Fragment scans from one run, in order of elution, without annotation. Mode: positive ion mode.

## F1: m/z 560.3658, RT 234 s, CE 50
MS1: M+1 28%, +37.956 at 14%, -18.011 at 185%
strong:
70.0651; 82.1115; 87.1358; 141.2520; 228.4153; 229.1543

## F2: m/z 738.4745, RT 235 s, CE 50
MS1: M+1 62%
strong:
102.9895; 213.1243; 504.4564; 634.5038

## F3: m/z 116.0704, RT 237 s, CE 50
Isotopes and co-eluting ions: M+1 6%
strong:
70.0650; 116.0705

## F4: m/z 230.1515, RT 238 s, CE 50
strong:
70.0650; 71.0683
weak:
86.0962

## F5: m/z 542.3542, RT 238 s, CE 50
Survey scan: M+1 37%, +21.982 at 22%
strong:
70.0650; 157.1255; 376.6774; 404.0284

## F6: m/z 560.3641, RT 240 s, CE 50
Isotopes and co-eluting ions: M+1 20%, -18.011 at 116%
strong:
70.0650; 228.3961; 228.4283
weak:
61.5640; 70.8697; 73.6652; 84.0300; 114.5479; 132.9721; 166.5630; 188.5769; 200.6432; 210.6677; 217.6864; 430.5659

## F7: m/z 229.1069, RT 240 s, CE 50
strong:
70.0650

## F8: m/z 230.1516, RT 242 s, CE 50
strong:
70.0650; 71.0683

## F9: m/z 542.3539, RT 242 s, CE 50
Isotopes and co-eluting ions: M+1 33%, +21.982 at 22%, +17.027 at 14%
strong:
228.4174
weak:
67.1266; 70.0651; 89.0089; 109.1608; 328.1614

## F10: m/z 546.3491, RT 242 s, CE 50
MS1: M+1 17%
strong:
60.8013; 70.0650; 104.3599; 142.7176; 195.7159; 228.4087; 228.4346; 245.4007; 272.4088; 333.3562; 489.8668

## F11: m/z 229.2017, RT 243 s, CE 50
strong:
70.0650

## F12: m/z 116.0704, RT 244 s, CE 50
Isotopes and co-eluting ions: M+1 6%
strong:
70.0650; 116.0704

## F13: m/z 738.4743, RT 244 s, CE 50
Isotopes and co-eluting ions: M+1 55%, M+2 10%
strong:
86.9021; 213.1231; 213.8892; 300.7394

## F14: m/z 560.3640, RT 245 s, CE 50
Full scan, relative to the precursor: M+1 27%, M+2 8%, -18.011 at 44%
strong:
70.0650; 228.4176
weak:
106.4811; 117.0520; 152.4532; 218.4294; 363.2833

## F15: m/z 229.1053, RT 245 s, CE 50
strong:
70.0650

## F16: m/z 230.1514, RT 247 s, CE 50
strong:
70.0650; 71.0683

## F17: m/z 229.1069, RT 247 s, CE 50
strong:
70.0650

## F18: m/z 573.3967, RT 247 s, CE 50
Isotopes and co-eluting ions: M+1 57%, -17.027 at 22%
strong:
70.0654; 86.0964; 137.8411; 174.0467; 242.1863; 500.4425

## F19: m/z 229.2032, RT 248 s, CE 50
strong:
70.0650

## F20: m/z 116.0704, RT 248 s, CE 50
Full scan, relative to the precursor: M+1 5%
strong:
70.0650; 116.0705

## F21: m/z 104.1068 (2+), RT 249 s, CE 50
strong:
60.0807; 104.1069
weak:
56.0494; 57.0333; 58.0651; 59.0730; 61.0105

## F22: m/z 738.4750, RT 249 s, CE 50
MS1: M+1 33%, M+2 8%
strong:
161.1145; 213.1239; 442.4276; 546.3531

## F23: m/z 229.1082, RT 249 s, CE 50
strong:
70.0650

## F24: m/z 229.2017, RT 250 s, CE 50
strong:
70.0650

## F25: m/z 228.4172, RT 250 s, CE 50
strong:
70.0650

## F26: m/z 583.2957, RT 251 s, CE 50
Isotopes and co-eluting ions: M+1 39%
strong:
70.0649; 74.0711
weak:
195.8451; 213.1228

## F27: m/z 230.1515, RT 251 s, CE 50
strong:
70.0650; 71.0683

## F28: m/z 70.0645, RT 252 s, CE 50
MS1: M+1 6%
strong:
70.0650
weak:
41.0385; 43.0541; 68.0491

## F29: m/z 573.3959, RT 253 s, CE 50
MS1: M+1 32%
strong:
84.0810; 86.0964; 141.1022; 179.9124; 225.1607; 242.1853; 379.7765

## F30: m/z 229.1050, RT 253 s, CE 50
strong:
70.0650

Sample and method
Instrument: Thermo Orbitrap Exploris 240
Run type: pooled QC
Run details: material: Bacterial cells
Title: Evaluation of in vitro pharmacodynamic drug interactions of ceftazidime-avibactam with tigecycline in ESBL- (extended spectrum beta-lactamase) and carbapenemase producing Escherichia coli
